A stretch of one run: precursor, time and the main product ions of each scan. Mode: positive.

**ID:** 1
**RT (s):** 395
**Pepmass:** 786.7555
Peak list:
110.070: 0.480
120.080: 0.735
129.102: 0.526
136.080: 0.791
141.100: 0.631
183.145: 0.757
191.084: 0.446
212.091: 0.662
215.139: 0.880
217.132: 0.563
219.151: 0.539
229.118: 0.465
245.129: 1.000
246.143: 0.794
277.118: 0.492
325.191: 0.566
326.168: 0.775
337.259: 0.514
456.286: 0.751
464.290: 0.514
467.255: 0.560
486.257: 0.529
521.239: 0.492
540.799: 0.698
600.346: 0.501
614.330: 0.458
678.849: 0.788
679.337: 0.563

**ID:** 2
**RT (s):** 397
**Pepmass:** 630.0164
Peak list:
120.080: 0.112
183.148: 0.091
227.138: 0.128
240.135: 0.120
260.195: 0.091
266.139: 0.195
322.134: 0.103
341.182: 0.109
346.176: 0.158
364.183: 0.091
383.199: 0.095
418.221: 0.095
502.210: 0.103
513.269: 0.121
520.245: 0.126
536.231: 0.096
538.251: 1.000
539.255: 0.334
540.249: 0.207
545.263: 0.097
552.233: 0.117
556.261: 0.300
557.259: 0.106
571.253: 0.095
576.280: 0.136
594.300: 0.417
595.304: 0.108
623.361: 0.112

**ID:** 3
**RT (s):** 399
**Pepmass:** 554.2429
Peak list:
117.069: 0.040
133.093: 0.051
144.103: 0.084
166.063: 0.039
331.196: 0.083
376.048: 0.041
377.272: 0.048
384.680: 0.054
385.242: 0.049
457.329: 0.184
475.342: 0.100
476.340: 0.077
500.213: 0.040
502.229: 0.040
510.337: 0.054
511.304: 0.071
515.723: 0.041
518.209: 0.101
519.215: 0.066
519.281: 0.046
520.226: 0.048
523.585: 0.043
536.239: 0.175
537.246: 0.066
538.248: 0.194
539.257: 0.116
552.219: 0.043
554.244: 1.000

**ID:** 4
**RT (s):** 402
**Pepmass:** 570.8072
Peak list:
103.055: 0.187
120.080: 1.000
121.084: 0.250
129.102: 0.257
146.060: 0.215
147.113: 0.260
174.059: 0.143
184.070: 0.113
197.094: 0.130
202.080: 0.139
207.115: 0.112
233.164: 0.160
234.167: 0.180
235.117: 0.117
260.197: 0.121
280.158: 0.148
283.144: 0.159
284.137: 0.112
299.161: 0.119
301.151: 0.163
321.125: 0.305
322.127: 0.157
332.127: 0.121
462.244: 0.125
516.173: 0.122
534.205: 0.127
554.240: 0.117
555.227: 0.127

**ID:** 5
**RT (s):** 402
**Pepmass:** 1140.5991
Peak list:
121.084: 0.141
159.094: 0.130
197.129: 0.137
199.174: 0.121
235.113: 0.121
240.136: 0.122
242.149: 0.153
251.105: 0.147
261.157: 0.184
287.168: 0.150
321.125: 0.278
322.122: 0.150
327.204: 0.127
349.144: 0.130
356.154: 0.124
406.220: 0.190
434.206: 0.209
435.213: 0.189
462.259: 0.254
533.279: 0.199
544.270: 0.153
608.337: 0.222
609.346: 0.158
614.332: 0.160
823.064: 0.157
1038.545: 0.144
1041.562: 0.124
1140.600: 1.000

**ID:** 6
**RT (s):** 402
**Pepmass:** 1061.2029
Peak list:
175.118: 0.325
186.085: 0.405
246.154: 0.318
260.113: 0.311
299.171: 0.438
303.179: 0.801
361.155: 0.301
370.171: 0.332
404.226: 1.000
405.232: 0.365
412.253: 0.391
517.307: 0.877
518.305: 0.450
541.291: 0.564
645.360: 0.507
671.345: 0.325
773.433: 0.753
787.438: 0.472
809.422: 0.382
810.408: 0.386
833.438: 0.303
879.429: 0.336
886.515: 0.320
902.460: 0.360
958.135: 0.417
1015.549: 0.614
1016.543: 0.389
1050.553: 0.358

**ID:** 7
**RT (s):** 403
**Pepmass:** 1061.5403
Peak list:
102.057: 0.349
136.075: 0.381
175.117: 0.624
216.099: 0.651
243.131: 0.498
244.091: 0.346
299.172: 1.000
303.173: 0.777
304.171: 0.319
357.181: 0.394
362.166: 0.458
379.157: 0.389
404.223: 0.770
405.228: 0.406
407.147: 0.354
464.285: 0.339
517.307: 0.535
524.269: 0.423
585.310: 0.327
645.363: 0.794
671.345: 0.418
703.385: 0.413
773.431: 0.738
774.422: 0.344
787.435: 0.470
809.419: 0.381
886.503: 0.465
1015.536: 0.327

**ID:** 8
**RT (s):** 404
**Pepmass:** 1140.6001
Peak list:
102.053: 0.271
129.100: 0.383
136.073: 0.266
159.090: 0.236
217.078: 0.199
240.124: 0.204
245.082: 0.291
270.179: 0.206
272.119: 0.197
286.176: 0.308
321.126: 0.321
375.238: 0.216
406.215: 0.363
428.210: 0.204
434.212: 0.542
435.212: 0.219
518.250: 0.241
523.667: 0.204
591.305: 0.199
608.364: 0.269
653.318: 0.197
862.388: 0.224
863.388: 0.259
875.653: 0.206
954.428: 0.209
1009.574: 0.206
1028.806: 0.197
1140.615: 1.000

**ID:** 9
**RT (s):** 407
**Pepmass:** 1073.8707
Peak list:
129.100: 1.000
159.091: 0.276
175.118: 0.260
186.089: 0.247
201.119: 0.228
217.124: 0.759
226.115: 0.266
240.095: 0.252
243.186: 0.282
245.130: 0.680
268.134: 0.260
279.134: 0.268
299.161: 0.222
329.170: 0.309
330.138: 0.244
345.214: 0.631
464.273: 0.309
498.276: 0.252
545.270: 0.255
608.297: 0.258
628.565: 0.244
701.910: 0.252
759.365: 0.295
784.690: 0.239
880.465: 0.230
941.835: 0.233
951.442: 0.371
1055.235: 0.279

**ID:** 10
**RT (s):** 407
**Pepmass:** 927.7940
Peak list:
120.080: 0.460
121.084: 0.237
129.103: 0.517
156.077: 1.000
187.142: 0.344
201.123: 0.301
228.127: 0.235
229.120: 0.272
245.128: 0.358
253.128: 0.972
258.108: 0.225
306.076: 0.232
327.117: 0.230
329.182: 0.329
352.198: 0.606
373.146: 0.256
416.220: 0.246
456.243: 0.251
462.199: 0.239
486.207: 0.232
494.242: 0.244
567.265: 0.268
571.318: 0.223
585.324: 0.284
616.327: 0.242
657.357: 0.254
681.313: 0.318
734.405: 0.223

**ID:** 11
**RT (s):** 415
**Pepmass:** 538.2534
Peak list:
141.094: 0.126
148.003: 0.154
150.060: 0.279
161.127: 0.144
163.106: 0.120
184.075: 0.462
201.126: 0.133
210.142: 0.120
227.141: 0.119
232.093: 0.181
281.194: 0.154
296.213: 0.120
319.245: 0.167
324.161: 0.130
337.257: 0.560
447.236: 0.147
448.265: 0.117
465.253: 0.142
484.237: 0.248
486.292: 0.125
486.310: 0.172
487.311: 0.254
495.320: 0.168
502.238: 0.304
503.255: 0.126
520.234: 0.217
521.259: 0.179
538.249: 1.000

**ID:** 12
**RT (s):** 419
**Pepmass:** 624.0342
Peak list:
229.917: 0.010
245.937: 0.016
246.919: 0.011
269.932: 0.012
287.950: 0.011
289.941: 0.011
311.945: 0.014
331.954: 0.025
336.944: 0.010
351.961: 0.021
393.971: 0.030
395.966: 0.016
413.975: 0.017
415.975: 0.017
455.986: 0.030
475.990: 0.050
477.990: 0.055
478.988: 0.015
540.007: 0.156
541.005: 0.025
558.018: 0.041
622.029: 1.000
624.030: 0.033

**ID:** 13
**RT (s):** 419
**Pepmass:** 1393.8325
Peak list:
129.100: 0.238
133.058: 0.289
229.080: 0.685
244.092: 0.988
246.111: 0.593
357.140: 0.884
357.177: 0.421
358.142: 0.368
442.224: 0.261
443.218: 0.324
453.202: 0.252
458.205: 0.257
470.220: 1.000
540.253: 0.248
544.266: 0.261
554.255: 0.289
571.272: 0.301
682.305: 0.377
685.852: 0.364
688.326: 0.255
700.370: 0.250
802.367: 0.245
815.300: 0.243
1169.385: 0.278
1293.149: 0.394
1317.134: 0.250
1325.859: 0.275
1371.664: 0.241

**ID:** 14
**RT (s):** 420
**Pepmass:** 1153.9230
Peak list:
114.052: 0.342
120.080: 0.591
129.103: 0.438
133.059: 0.268
173.127: 0.220
197.125: 0.218
199.074: 0.235
218.132: 0.218
227.100: 0.313
229.083: 0.373
230.081: 0.250
235.107: 0.333
241.088: 0.247
242.155: 0.250
244.093: 1.000
246.106: 0.277
264.105: 0.239
284.119: 0.235
357.144: 0.423
407.153: 0.241
470.216: 0.304
544.275: 0.273
581.273: 0.302
634.352: 0.224
808.394: 0.216
1084.499: 0.233
1091.047: 0.241
1135.255: 0.218

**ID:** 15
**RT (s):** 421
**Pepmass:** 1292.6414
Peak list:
120.082: 0.325
187.147: 0.271
213.090: 0.344
214.154: 0.273
216.098: 0.361
225.118: 0.290
229.079: 0.551
233.064: 0.268
244.091: 1.000
246.110: 0.385
273.127: 0.271
319.197: 0.323
336.166: 0.268
343.165: 0.325
357.142: 0.803
357.181: 0.470
369.135: 0.287
406.225: 0.273
464.286: 0.294
470.227: 0.829
528.235: 0.318
545.291: 0.264
553.259: 0.268
571.275: 0.264
581.280: 0.276
709.297: 0.406
714.247: 0.264
1282.064: 0.278

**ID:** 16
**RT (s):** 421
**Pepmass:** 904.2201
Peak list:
101.071: 0.299
104.054: 0.283
120.083: 0.315
129.102: 1.000
136.074: 0.499
147.078: 0.381
155.077: 0.278
155.119: 0.291
173.131: 0.433
186.085: 0.315
201.119: 0.268
215.138: 0.462
226.121: 0.268
227.147: 0.323
243.138: 0.402
244.091: 0.365
276.164: 0.257
279.182: 0.262
301.112: 0.365
314.167: 0.299
357.175: 0.257
359.171: 0.265
430.250: 0.262
464.287: 0.281
574.320: 0.302
687.379: 0.349
742.409: 0.276
871.425: 0.283

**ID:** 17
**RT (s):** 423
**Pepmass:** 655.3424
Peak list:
129.100: 0.180
229.119: 0.115
233.184: 0.092
252.106: 0.105
255.186: 0.091
319.224: 0.098
344.065: 0.098
351.164: 0.094
355.278: 0.096
358.203: 0.099
407.175: 0.091
410.233: 0.092
444.012: 0.099
474.537: 0.117
479.313: 1.000
480.315: 0.272
481.327: 0.114
497.325: 0.105
500.804: 0.101
502.326: 0.092
509.720: 0.095
550.396: 0.106
554.164: 0.094
558.386: 0.105
564.272: 0.105
631.346: 0.102
636.253: 0.102
655.342: 0.374

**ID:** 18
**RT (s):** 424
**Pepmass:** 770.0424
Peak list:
110.074: 0.836
120.081: 1.000
129.102: 0.721
136.074: 0.682
159.093: 0.716
173.124: 0.552
185.161: 0.696
199.107: 0.920
201.123: 0.677
203.118: 0.512
213.126: 0.527
216.098: 0.502
225.123: 0.518
233.154: 0.572
276.155: 0.502
304.109: 0.542
312.155: 0.727
313.153: 0.557
330.170: 0.507
383.171: 0.522
470.249: 0.622
497.200: 0.507
533.241: 0.612
543.253: 0.572
544.272: 0.642
546.280: 0.652
647.333: 0.667
766.395: 0.507

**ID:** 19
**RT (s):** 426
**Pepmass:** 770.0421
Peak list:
120.080: 0.594
129.071: 0.245
129.102: 1.000
136.075: 0.259
139.051: 0.245
141.104: 0.271
157.099: 0.234
159.089: 0.507
201.123: 0.280
215.138: 0.289
216.097: 0.245
219.079: 0.284
219.153: 0.310
230.124: 0.232
231.116: 0.236
244.091: 0.234
329.138: 0.261
330.169: 0.248
346.135: 0.239
364.186: 0.225
373.135: 0.261
468.276: 0.257
505.239: 0.298
523.227: 0.266
601.344: 0.243
630.309: 0.229
732.967: 0.319
758.339: 0.271

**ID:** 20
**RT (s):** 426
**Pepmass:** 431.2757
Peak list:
110.073: 0.415
112.088: 0.124
136.059: 0.130
136.089: 0.146
169.116: 0.124
175.117: 0.210
176.118: 0.142
177.131: 0.138
181.108: 0.186
204.026: 0.140
209.101: 0.230
211.210: 0.154
216.133: 0.124
246.990: 0.162
259.141: 0.126
284.072: 0.134
302.142: 0.134
312.093: 0.128
315.155: 0.182
321.253: 0.168
326.250: 0.134
349.052: 0.134
371.235: 0.130
372.217: 0.174
376.075: 0.130
390.256: 0.160
390.856: 0.132
431.276: 1.000

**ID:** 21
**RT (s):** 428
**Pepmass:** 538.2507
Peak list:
104.105: 0.179
109.101: 0.102
136.073: 0.155
148.004: 0.183
151.019: 0.111
184.072: 0.141
186.081: 0.133
279.232: 0.102
367.113: 0.174
396.087: 0.116
396.127: 0.113
399.227: 0.108
411.044: 0.110
420.985: 0.111
422.697: 0.111
432.728: 0.105
445.225: 0.111
447.407: 0.114
484.252: 0.210
502.224: 0.271
502.735: 0.125
503.218: 0.102
503.254: 0.133
508.844: 0.127
518.322: 0.201
520.248: 0.219
521.239: 0.121
538.250: 1.000

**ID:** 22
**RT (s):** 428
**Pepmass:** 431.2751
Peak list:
110.068: 0.237
112.092: 0.153
123.114: 0.144
135.123: 0.141
139.005: 0.163
150.982: 0.208
159.120: 0.191
166.058: 0.249
199.076: 0.141
211.143: 0.165
211.988: 0.184
225.166: 0.282
239.176: 0.141
249.081: 0.158
275.137: 0.156
302.959: 0.156
305.191: 0.144
308.108: 0.153
311.130: 0.165
343.159: 0.153
356.269: 0.141
369.190: 0.146
372.233: 0.148
376.797: 0.151
386.028: 0.156
413.132: 0.146
428.248: 0.146
431.275: 1.000

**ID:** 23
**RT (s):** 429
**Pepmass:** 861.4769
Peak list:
120.079: 0.366
127.088: 0.246
129.103: 0.413
136.076: 1.000
147.068: 0.243
159.093: 0.506
171.114: 0.221
173.091: 0.292
173.127: 0.265
185.164: 0.241
201.124: 0.263
202.083: 0.268
217.136: 0.359
242.153: 0.233
243.132: 0.258
244.095: 0.494
249.159: 0.256
257.120: 0.290
328.203: 0.285
339.172: 0.275
340.252: 0.246
356.186: 0.224
442.210: 0.302
457.167: 0.226
519.285: 0.236
535.297: 0.270
695.327: 0.282
759.797: 0.260

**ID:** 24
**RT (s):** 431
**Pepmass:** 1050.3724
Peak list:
114.056: 0.268
120.082: 1.000
129.100: 0.247
136.076: 0.897
187.073: 0.252
199.110: 0.385
214.160: 0.368
215.137: 0.252
227.107: 0.355
229.083: 0.398
233.164: 0.254
235.103: 0.270
243.119: 0.265
244.091: 0.654
245.092: 0.403
246.106: 0.465
278.111: 0.263
300.151: 0.316
319.193: 0.465
357.143: 0.581
398.209: 0.247
406.173: 0.275
470.229: 0.506
471.224: 0.256
481.163: 0.247
581.271: 0.286
642.326: 0.249
816.374: 0.249

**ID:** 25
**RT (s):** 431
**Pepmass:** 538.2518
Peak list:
138.941: 0.080
148.005: 0.116
159.110: 0.080
184.075: 0.153
224.963: 0.089
257.110: 0.076
289.965: 0.083
319.248: 0.082
321.897: 0.091
332.709: 0.089
426.178: 0.080
428.103: 0.120
431.085: 0.092
432.947: 0.089
454.659: 0.099
458.712: 0.094
469.840: 0.077
472.441: 0.081
485.047: 0.083
485.701: 0.078
501.249: 0.077
502.230: 0.245
502.971: 0.102
503.231: 0.162
503.734: 0.077
504.250: 0.114
520.238: 0.208
538.246: 1.000

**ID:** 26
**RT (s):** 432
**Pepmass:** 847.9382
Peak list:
120.079: 0.459
129.103: 0.373
136.073: 0.253
187.139: 0.240
189.122: 0.281
200.134: 0.341
201.119: 0.275
207.109: 0.215
215.064: 0.363
226.080: 0.210
232.092: 0.509
244.094: 0.395
246.147: 0.418
272.169: 0.285
329.182: 0.221
343.124: 0.476
344.137: 0.212
348.190: 0.373
399.168: 0.212
414.158: 1.000
415.168: 0.337
527.238: 0.414
596.268: 0.262
743.332: 0.318
764.451: 0.217
784.411: 0.258
786.804: 0.315
820.453: 0.212

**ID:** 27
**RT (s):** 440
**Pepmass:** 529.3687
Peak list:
112.089: 0.168
115.083: 0.102
117.065: 0.102
130.057: 0.202
157.095: 0.111
158.092: 0.166
175.118: 0.422
176.122: 0.160
185.096: 0.106
203.098: 0.126
211.204: 0.208
227.111: 0.117
245.123: 0.438
262.150: 0.112
293.143: 0.100
294.887: 0.111
295.937: 0.108
302.142: 0.177
304.857: 0.103
339.228: 0.100
346.176: 0.100
346.969: 0.122
356.660: 0.119
361.014: 0.102
393.920: 0.120
481.349: 0.100
499.705: 0.105
529.368: 1.000

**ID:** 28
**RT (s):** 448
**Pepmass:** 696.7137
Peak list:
136.074: 0.218
157.133: 0.204
175.119: 0.235
185.164: 0.204
197.128: 0.437
215.139: 0.283
242.150: 0.672
243.134: 0.581
265.117: 0.330
286.189: 0.204
302.138: 0.328
342.196: 0.229
355.229: 0.204
356.211: 0.219
397.199: 0.202
431.233: 0.291
484.270: 0.334
485.251: 0.227
488.257: 0.340
489.249: 0.528
550.303: 0.233
559.294: 1.000
560.293: 0.419
574.333: 0.283
619.348: 0.229
647.334: 0.237
672.375: 0.419
673.390: 0.254

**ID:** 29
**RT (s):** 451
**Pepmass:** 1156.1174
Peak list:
120.081: 0.319
175.124: 0.220
183.150: 0.325
211.143: 0.250
219.111: 0.698
301.124: 0.212
332.192: 0.615
345.226: 0.190
486.196: 0.753
495.294: 0.567
495.794: 0.207
508.282: 0.327
550.267: 0.194
579.324: 0.188
600.248: 0.349
666.345: 0.275
667.359: 0.327
704.460: 0.188
749.321: 0.193
779.441: 0.335
859.947: 0.186
868.447: 0.237
868.956: 0.359
869.455: 0.273
869.950: 0.213
904.449: 0.198
989.576: 1.000
990.571: 0.526

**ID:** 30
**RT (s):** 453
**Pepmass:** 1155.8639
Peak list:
120.080: 0.796
175.115: 0.379
183.147: 0.271
211.143: 0.497
219.112: 0.612
242.151: 0.264
258.091: 0.328
332.197: 0.843
400.187: 0.262
431.260: 0.315
486.201: 0.271
495.287: 0.929
495.794: 0.293
620.301: 0.264
666.352: 0.601
667.355: 0.339
683.361: 0.262
731.365: 0.339
747.309: 0.366
779.446: 0.335
827.913: 0.353
844.462: 0.262
868.464: 0.262
869.441: 0.295
989.577: 1.000
990.571: 0.750
991.581: 0.492
1136.637: 0.291

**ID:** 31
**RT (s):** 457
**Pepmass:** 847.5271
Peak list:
110.071: 0.300
120.086: 0.324
129.102: 0.407
136.075: 0.297
155.083: 0.150
159.109: 0.158
187.146: 0.151
201.123: 0.166
211.105: 0.175
215.134: 0.284
216.100: 0.234
235.143: 0.148
243.132: 0.153
268.223: 0.198
381.215: 0.276
414.201: 0.182
421.221: 0.180
444.242: 0.265
467.326: 0.195
471.240: 0.153
504.235: 0.166
533.826: 0.142
577.820: 0.167
604.390: 0.153
730.441: 0.148
733.452: 0.166
830.445: 0.188
847.527: 1.000

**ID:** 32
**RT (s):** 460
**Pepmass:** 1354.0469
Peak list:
183.150: 0.150
211.144: 0.324
212.146: 0.167
219.115: 0.106
219.123: 0.116
230.076: 0.136
258.091: 0.132
304.204: 0.106
324.227: 0.327
325.232: 0.094
332.194: 0.306
403.275: 0.094
429.268: 1.000
430.273: 0.181
431.259: 0.139
486.196: 0.117
487.200: 0.171
576.341: 0.132
600.240: 0.188
690.384: 0.101
700.373: 0.120
702.277: 0.103
747.304: 0.167
818.346: 0.109
844.448: 0.194
1070.530: 0.150
1175.577: 0.350
1176.565: 0.211

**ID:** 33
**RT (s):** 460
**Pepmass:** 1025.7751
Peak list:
110.069: 0.148
120.081: 0.334
136.075: 0.376
183.149: 0.339
191.119: 0.712
211.140: 0.156
219.113: 1.000
220.119: 0.279
235.105: 0.148
244.094: 0.192
278.117: 0.148
289.157: 0.258
301.110: 0.325
312.160: 0.155
324.225: 0.192
332.196: 0.759
333.200: 0.166
342.204: 0.189
400.186: 0.143
429.268: 0.377
431.263: 0.244
501.226: 0.152
599.793: 0.146
702.299: 0.161
722.384: 0.147
731.376: 0.193
732.371: 0.183
844.466: 0.179

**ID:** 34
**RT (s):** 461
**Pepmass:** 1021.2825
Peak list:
101.070: 0.215
120.083: 0.311
136.075: 0.474
143.084: 0.211
191.117: 0.266
207.116: 0.226
211.140: 0.400
219.112: 1.000
220.115: 0.324
229.120: 0.211
235.102: 0.232
244.090: 0.224
262.117: 0.194
301.111: 0.296
321.133: 0.213
332.198: 0.607
333.200: 0.281
342.202: 0.272
387.198: 0.198
414.191: 0.279
429.269: 0.298
431.258: 0.368
443.232: 0.238
457.226: 0.194
486.215: 0.208
599.788: 0.277
731.379: 0.206
732.399: 0.221

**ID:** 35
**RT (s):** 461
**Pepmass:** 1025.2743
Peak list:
120.082: 0.502
129.100: 0.291
173.053: 0.165
183.148: 0.234
190.080: 0.156
191.116: 0.314
211.142: 0.307
212.139: 0.158
219.112: 1.000
219.142: 0.165
220.114: 0.287
301.114: 0.287
332.195: 0.646
333.202: 0.181
334.198: 0.161
342.205: 0.235
380.208: 0.172
414.188: 0.192
417.228: 0.158
421.182: 0.156
429.271: 0.259
431.266: 0.291
486.206: 0.177
501.236: 0.168
513.265: 0.377
515.258: 0.153
767.916: 0.158
844.443: 0.183

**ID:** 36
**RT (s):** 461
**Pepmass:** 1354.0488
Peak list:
101.069: 0.112
183.147: 0.262
191.118: 0.119
199.175: 0.109
211.142: 0.262
219.114: 0.114
261.162: 0.153
324.227: 0.221
332.195: 0.327
333.192: 0.108
358.209: 0.122
411.263: 0.168
429.269: 1.000
430.274: 0.179
431.269: 0.112
468.196: 0.134
486.204: 0.153
487.195: 0.128
549.310: 0.183
576.335: 0.115
719.319: 0.131
731.376: 0.113
844.454: 0.109
957.434: 0.139
1042.526: 0.111
1175.553: 0.296
1175.597: 0.223
1176.580: 0.146

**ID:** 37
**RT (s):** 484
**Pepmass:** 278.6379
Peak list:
104.107: 0.641
105.069: 0.119
107.083: 0.189
109.099: 0.187
112.991: 0.321
119.958: 0.112
124.999: 0.422
130.026: 0.138
133.858: 0.112
136.080: 0.112
136.930: 0.490
154.943: 0.200
162.947: 0.464
166.062: 0.110
167.073: 0.163
174.953: 0.163
180.956: 0.403
184.073: 1.000
192.953: 0.130
198.969: 0.138
199.972: 0.119
210.969: 0.205
219.993: 0.114
221.967: 0.112
228.993: 0.110
235.110: 0.114
240.094: 0.245
245.089: 0.116

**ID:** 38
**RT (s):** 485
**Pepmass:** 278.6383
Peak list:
62.912: 0.072
104.107: 0.103
107.084: 0.074
112.992: 0.207
118.920: 0.159
119.963: 0.067
125.000: 0.411
131.005: 0.068
136.932: 0.165
139.035: 0.069
149.031: 0.084
154.940: 0.204
161.130: 0.071
162.947: 0.403
163.951: 0.072
166.061: 0.101
180.955: 0.200
184.073: 1.000
185.075: 0.070
192.956: 0.107
198.968: 0.177
207.957: 0.071
210.972: 0.141
222.021: 0.069
224.101: 0.119
228.973: 0.098
259.176: 0.075
265.108: 0.075

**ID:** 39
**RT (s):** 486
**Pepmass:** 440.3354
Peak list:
91.053: 0.119
92.057: 0.124
97.955: 0.121
122.043: 0.114
137.092: 0.119
137.139: 0.121
144.102: 0.147
147.115: 0.110
163.979: 0.119
164.097: 0.110
191.186: 0.194
207.096: 0.119
211.019: 0.116
231.059: 0.158
243.225: 0.116
271.911: 0.110
288.206: 0.116
299.257: 0.170
312.145: 0.119
317.180: 0.116
337.166: 0.116
349.086: 0.131
368.055: 0.130
403.081: 0.126
410.410: 0.128
437.183: 0.147
438.189: 0.433
440.336: 1.000

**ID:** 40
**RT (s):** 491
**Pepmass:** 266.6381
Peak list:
98.981: 0.120
102.922: 0.115
104.107: 0.561
107.082: 0.117
112.015: 0.166
112.991: 0.473
118.922: 0.397
125.001: 0.250
131.003: 0.147
135.919: 0.157
136.931: 0.796
149.029: 0.136
154.941: 0.229
162.947: 0.658
163.015: 0.118
163.954: 0.214
166.062: 0.219
172.953: 0.182
180.958: 0.318
181.965: 0.142
184.073: 1.000
185.079: 0.118
192.955: 0.260
198.968: 0.161
199.973: 0.132
210.968: 0.343
222.019: 0.167
228.974: 0.132

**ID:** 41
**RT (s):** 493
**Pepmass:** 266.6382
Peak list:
104.108: 0.662
105.069: 0.085
112.014: 0.130
112.990: 0.318
118.918: 0.383
121.018: 0.084
124.999: 0.205
131.025: 0.083
135.115: 0.088
136.930: 0.552
136.958: 0.089
154.941: 0.247
162.946: 0.567
163.015: 0.196
166.062: 0.130
173.131: 0.085
180.955: 0.469
184.073: 1.000
185.077: 0.139
192.956: 0.399
198.965: 0.236
205.068: 0.085
210.966: 0.123
212.981: 0.162
224.095: 0.115
228.983: 0.127
240.111: 0.140
246.044: 0.139

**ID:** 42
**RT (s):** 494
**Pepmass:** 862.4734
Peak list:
120.081: 0.326
129.103: 0.311
136.076: 0.389
166.086: 0.240
167.082: 0.266
183.148: 0.347
201.124: 0.721
214.078: 0.277
223.107: 0.917
229.114: 0.337
285.150: 0.245
310.138: 0.300
328.183: 1.000
342.196: 0.238
378.158: 0.392
387.232: 0.292
397.168: 0.243
427.251: 0.679
439.330: 0.238
441.260: 0.410
492.251: 0.248
510.244: 0.269
516.314: 0.277
647.369: 0.274
653.423: 0.384
670.373: 0.321
676.375: 0.316
701.412: 0.256

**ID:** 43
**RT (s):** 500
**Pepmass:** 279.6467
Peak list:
95.085: 0.056
104.107: 0.235
105.110: 0.074
109.103: 0.054
110.976: 0.181
112.991: 0.267
118.919: 0.204
125.000: 0.542
128.984: 0.062
133.098: 0.053
135.921: 0.089
136.932: 0.378
139.032: 0.062
154.943: 0.119
162.947: 0.316
166.063: 0.131
167.045: 0.056
180.957: 0.292
181.026: 0.133
184.073: 1.000
191.107: 0.053
192.956: 0.162
198.966: 0.247
210.967: 0.079
239.093: 0.064
240.032: 0.067
240.099: 0.277
253.115: 0.069

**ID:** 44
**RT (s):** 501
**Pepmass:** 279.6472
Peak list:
98.984: 0.085
102.926: 0.091
104.106: 0.439
110.978: 0.143
112.991: 0.176
118.920: 0.272
119.013: 0.086
125.000: 1.000
128.986: 0.086
133.034: 0.084
135.921: 0.123
136.931: 0.356
153.021: 0.146
154.940: 0.283
162.946: 0.517
163.018: 0.097
163.953: 0.113
166.063: 0.243
180.957: 0.459
181.026: 0.262
181.965: 0.134
184.074: 0.899
192.957: 0.227
198.968: 0.168
228.974: 0.103
239.094: 0.164
240.100: 0.471
241.104: 0.129

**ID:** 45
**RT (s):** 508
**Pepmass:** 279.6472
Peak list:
104.107: 0.394
112.991: 0.416
118.921: 0.199
124.999: 0.236
131.000: 0.067
135.924: 0.095
136.931: 0.512
139.030: 0.052
154.942: 0.141
162.946: 0.447
163.015: 0.062
163.953: 0.056
166.062: 0.134
172.952: 0.069
180.956: 0.329
181.027: 0.047
181.966: 0.059
184.073: 1.000
185.077: 0.085
192.956: 0.212
198.969: 0.193
210.967: 0.114
222.019: 0.049
226.013: 0.050
228.977: 0.061
236.982: 0.042
240.029: 0.051
240.098: 0.092

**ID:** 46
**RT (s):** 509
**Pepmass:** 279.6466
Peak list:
102.925: 0.047
104.107: 0.416
112.991: 0.368
118.921: 0.250
125.000: 0.282
131.002: 0.071
135.923: 0.091
136.931: 0.478
139.029: 0.042
154.941: 0.137
158.039: 0.058
162.946: 0.529
163.014: 0.053
166.062: 0.114
172.952: 0.043
174.950: 0.043
180.958: 0.227
184.073: 1.000
185.074: 0.067
192.956: 0.217
198.967: 0.152
199.975: 0.043
210.967: 0.121
224.101: 0.062
228.980: 0.042
236.982: 0.059
240.097: 0.118
258.042: 0.056

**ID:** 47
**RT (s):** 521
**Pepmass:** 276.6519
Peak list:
104.107: 0.378
106.999: 0.089
112.991: 0.341
118.921: 0.177
121.023: 0.088
124.999: 0.222
131.002: 0.127
134.989: 0.084
135.922: 0.124
136.931: 0.224
136.966: 0.087
139.033: 0.090
149.033: 0.143
154.945: 0.121
162.945: 0.497
163.016: 0.130
172.953: 0.085
180.956: 0.653
184.073: 1.000
185.076: 0.213
192.955: 0.274
198.969: 0.291
210.963: 0.120
214.944: 0.117
222.020: 0.131
224.984: 0.087
228.979: 0.102
237.995: 0.121

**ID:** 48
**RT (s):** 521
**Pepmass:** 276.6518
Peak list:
104.108: 0.301
112.991: 0.359
118.919: 0.246
125.001: 0.307
131.003: 0.171
135.922: 0.080
136.931: 0.257
139.031: 0.072
149.012: 0.091
154.938: 0.075
158.036: 0.186
162.947: 0.435
163.953: 0.137
166.067: 0.107
180.958: 0.254
181.031: 0.075
181.965: 0.073
184.072: 1.000
190.965: 0.091
192.957: 0.286
196.932: 0.066
198.966: 0.091
206.918: 0.091
210.970: 0.198
222.020: 0.084
228.981: 0.138
236.980: 0.070
240.101: 0.064

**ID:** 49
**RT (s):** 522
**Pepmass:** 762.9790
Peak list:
104.107: 1.000
105.110: 0.089
146.980: 0.022
184.073: 0.135
240.102: 0.031
313.272: 0.088
314.276: 0.026
359.180: 0.035
449.197: 0.034
459.247: 0.303
460.249: 0.058
475.215: 0.025
478.261: 0.025
478.327: 0.192
479.333: 0.051
485.777: 0.108
486.277: 0.046
496.340: 0.138
497.343: 0.042
510.353: 0.048
515.313: 0.472
515.815: 0.215
516.317: 0.060
518.319: 0.284
519.324: 0.073
534.285: 0.039
555.182: 0.042
762.975: 0.223

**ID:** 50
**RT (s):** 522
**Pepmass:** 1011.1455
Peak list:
104.108: 0.501
105.110: 0.017
146.981: 0.011
184.072: 0.025
198.088: 0.015
313.270: 0.013
459.248: 0.336
460.251: 0.066
461.254: 0.011
478.329: 0.030
496.339: 0.094
497.343: 0.020
510.353: 0.070
511.354: 0.018
515.313: 0.073
515.815: 0.032
516.318: 0.013
518.322: 1.000
519.324: 0.211
520.327: 0.025
599.435: 0.012
762.976: 0.063
763.481: 0.065
763.983: 0.030
764.475: 0.012
926.519: 0.022
927.526: 0.015
1011.148: 0.099

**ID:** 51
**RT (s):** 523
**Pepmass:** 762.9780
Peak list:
104.107: 1.000
105.110: 0.058
146.982: 0.024
184.073: 0.215
240.100: 0.055
313.273: 0.127
359.180: 0.038
459.247: 0.294
460.253: 0.055
475.214: 0.033
478.327: 0.183
479.336: 0.053
485.774: 0.126
486.277: 0.074
496.339: 0.173
497.342: 0.042
510.360: 0.044
515.311: 0.384
515.814: 0.190
516.311: 0.067
516.816: 0.026
518.319: 0.272
519.326: 0.097
534.283: 0.042
614.250: 0.046
643.402: 0.029
658.278: 0.040
762.979: 0.214

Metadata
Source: Mus musculus
Mass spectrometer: maXis
Preparation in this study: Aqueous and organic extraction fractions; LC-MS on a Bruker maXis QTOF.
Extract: aqueous
Dataset: Mouse dataset
